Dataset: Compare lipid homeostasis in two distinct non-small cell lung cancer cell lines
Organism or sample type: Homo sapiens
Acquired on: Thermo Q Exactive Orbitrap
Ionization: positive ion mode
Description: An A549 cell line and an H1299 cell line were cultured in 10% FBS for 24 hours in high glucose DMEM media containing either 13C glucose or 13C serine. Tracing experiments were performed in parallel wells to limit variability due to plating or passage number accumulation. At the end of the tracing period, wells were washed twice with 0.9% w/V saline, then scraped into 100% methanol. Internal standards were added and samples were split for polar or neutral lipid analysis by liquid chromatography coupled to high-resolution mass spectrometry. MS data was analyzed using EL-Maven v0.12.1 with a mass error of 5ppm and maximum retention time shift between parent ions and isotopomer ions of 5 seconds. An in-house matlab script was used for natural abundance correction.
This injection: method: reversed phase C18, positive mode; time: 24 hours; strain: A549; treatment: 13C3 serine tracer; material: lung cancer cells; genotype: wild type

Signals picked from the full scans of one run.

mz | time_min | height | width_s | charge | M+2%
690.901 | 10.02 | 3.1e5 | 4 | 2 | -
344.984 | 10.02 | 2.9e5 | 164 | - | -
436.309 | 10.02 | 2.7e5 | 4 | - | -
423.063 | 10.02 | 2.0e5 | 41 | - | -
385.346 | 10.03 | 8.0e5 | 5 | 1 | -
679.910 | 10.03 | 4.1e5 | 6 | 2 | -
712.883 | 10.03 | 3.4e5 | 4 | 2 | -
784.509 | 10.05 | 1.4e6 | 6 | 1 | 11
621.309 | 10.05 | 1.2e6 | 6 | 1 | -
384.324 | 10.05 | 5.1e5 | 6 | 1 | -
650.474 | 10.05 | 4.7e5 | 6 | 1 | -
397.310 | 10.06 | 7.1e5 | 102 | - | -
368.424 | 10.06 | 4.6e5 | 26 | - | -
643.291 | 10.06 | 4.1e5 | 5 | 1 | -
750.563 | 10.06 | 2.7e5 | 6 | 1 | -
313.273 | 10.08 | 9.1e5 | 8 | 1 | -
817.498 | 10.08 | 6.1e5 | 6 | 1 | 13
795.516 | 10.08 | 3.7e5 | 6 | 1 | -
839.480 | 10.08 | 3.0e5 | 5 | 1 | -
812.542 | 10.08 | 2.4e5 | 8 | 1 | -
434.300 | 10.08 | 1.9e5 | 41 | - | -
403.377 | 10.09 | 4.0e5 | 6 | 1 | -
425.359 | 10.09 | 2.0e5 | 6 | - | -
606.169 | 10.11 | 2.8e6 | 5 | 1 | 13
672.198 | 10.11 | 1.4e6 | 5 | 1 | -
568.213 | 10.11 | 4.7e5 | 5 | - | -
420.404 | 10.11 | 2.3e5 | 5 | - | -
357.318 | 10.12 | 6.1e5 | 133 | - | -
433.298 | 10.12 | 6.1e5 | 44 | - | -
597.487 | 10.12 | 3.9e5 | 8 | 1 | -
720.480 | 10.12 | 2.5e5 | 6 | 1 | -
891.514 | 10.13 | 2.0e6 | 6 | 1 | -
869.532 | 10.13 | 1.0e6 | 6 | 1 | -
886.559 | 10.13 | 1.0e6 | 5 | 1 | -
913.496 | 10.13 | 9.4e5 | 5 | 1 | -
851.522 | 10.13 | 3.1e5 | 10 | 1 | 21
971.455 | 10.13 | 2.3e5 | 5 | 1 | 44
673.527 | 10.15 | 2.1e6 | 7 | 1 | 11
387.289 | 10.15 | 1.8e6 | 6 | 1 | -
695.509 | 10.16 | 6.8e5 | 5 | 1 | 15
1192.737 | 10.16 | 2.5e5 | 4 | 1 | -
1170.755 | 10.16 | 2.2e5 | 5 | 1 | -
879.659 | 10.18 | 2.7e5 | 5 | - | -
587.866 | 10.18 | 2.0e5 | 5 | 2 | -
746.517 | 10.19 | 1.2e6 | 11 | 1 | 8
724.535 | 10.19 | 8.4e5 | 13 | 1 | 14
363.288 | 10.19 | 2.2e5 | 17 | - | -
821.533 | 10.22 | 1.6e6 | 6 | 1 | 16
865.497 | 10.22 | 1.5e6 | 6 | 1 | -
838.559 | 10.22 | 9.8e5 | 6 | 1 | 19
803.522 | 10.22 | 5.9e5 | 10 | 1 | 15
609.276 | 10.22 | 4.6e5 | 5 | 1 | -
923.455 | 10.22 | 3.4e5 | 6 | 1 | 46
934.640 | 10.22 | 2.6e5 | 5 | 1 | -
399.346 | 10.24 | 1.2e6 | 16 | 1 | -
421.329 | 10.24 | 9.5e5 | 17 | 1 | -
573.488 | 10.24 | 2.9e5 | 13 | 1 | -
381.333 | 10.24 | 2.5e5 | 7 | - | -
750.528 | 10.24 | 2.1e5 | 5 | - | -
359.351 | 10.24 | 2.1e5 | 6 | - | -
776.580 | 10.25 | 2.6e6 | 6 | 1 | 12
549.487 | 10.25 | 1.9e6 | 11 | 1 | 9
566.454 | 10.25 | 1.2e6 | 6 | 1 | -
798.562 | 10.25 | 7.6e5 | 7 | 1 | -
831.499 | 10.25 | 6.0e5 | 9 | 1 | 24
588.436 | 10.25 | 4.0e5 | 6 | 1 | -
853.482 | 10.25 | 2.1e5 | 10 | 1 | -
522.392 | 10.27 | 4.0e5 | 6 | 1 | -
893.530 | 10.29 | 4.7e5 | 7 | 1 | 20
389.304 | 10.29 | 4.3e5 | 6 | 1 | -
760.556 | 10.29 | 3.6e5 | 6 | 1 | 33
293.174 | 10.29 | 3.0e5 | 23 | - | -
611.503 | 10.29 | 2.7e5 | 6 | 1 | -
871.546 | 10.29 | 2.5e5 | 7 | 1 | -
888.575 | 10.29 | 2.0e5 | 6 | 1 | -
661.528 | 10.31 | 1.1e6 | 5 | 1 | 10
676.491 | 10.31 | 7.6e5 | 10 | 1 | 12
719.570 | 10.31 | 6.9e5 | 6 | 1 | -
388.355 | 10.31 | 5.7e5 | 6 | 1 | -
683.509 | 10.31 | 3.2e5 | 5 | 1 | -
741.551 | 10.31 | 2.4e5 | 6 | - | -
824.581 | 10.31 | 2.2e5 | 8 | 1 | -
698.473 | 10.31 | 2.1e5 | 16 | 1 | -
915.510 | 10.31 | 1.9e5 | 7 | 1 | -
1067.684 | 10.32 | 2.0e6 | 7 | 1 | 19
1089.666 | 10.32 | 5.8e5 | 7 | 1 | 21
1111.648 | 10.34 | 3.0e5 | 5 | 1 | -
774.565 | 10.35 | 3.7e5 | 10 | 1 | -
615.496 | 10.35 | 2.7e5 | 7 | 1 | -
275.164 | 10.35 | 2.3e5 | 15 | - | -
457.271 | 10.35 | 2.1e5 | 21 | - | -
691.538 | 10.37 | 2.6e5 | 4 | 1 | -
869.529 | 10.38 | 3.1e5 | 11 | 1 | -
879.497 | 10.40 | 6.3e5 | 10 | 1 | -
425.338 | 10.40 | 5.3e5 | 5 | 1 | -
536.503 | 10.40 | 3.3e5 | 6 | 1 | -
692.919 | 10.40 | 2.4e5 | 4 | 2 | -
714.900 | 10.40 | 2.4e5 | 6 | 2 | -
1384.832 | 10.40 | 2.2e5 | 6 | 1 | -
694.903 | 10.40 | 1.9e5 | 3 | 2 | -
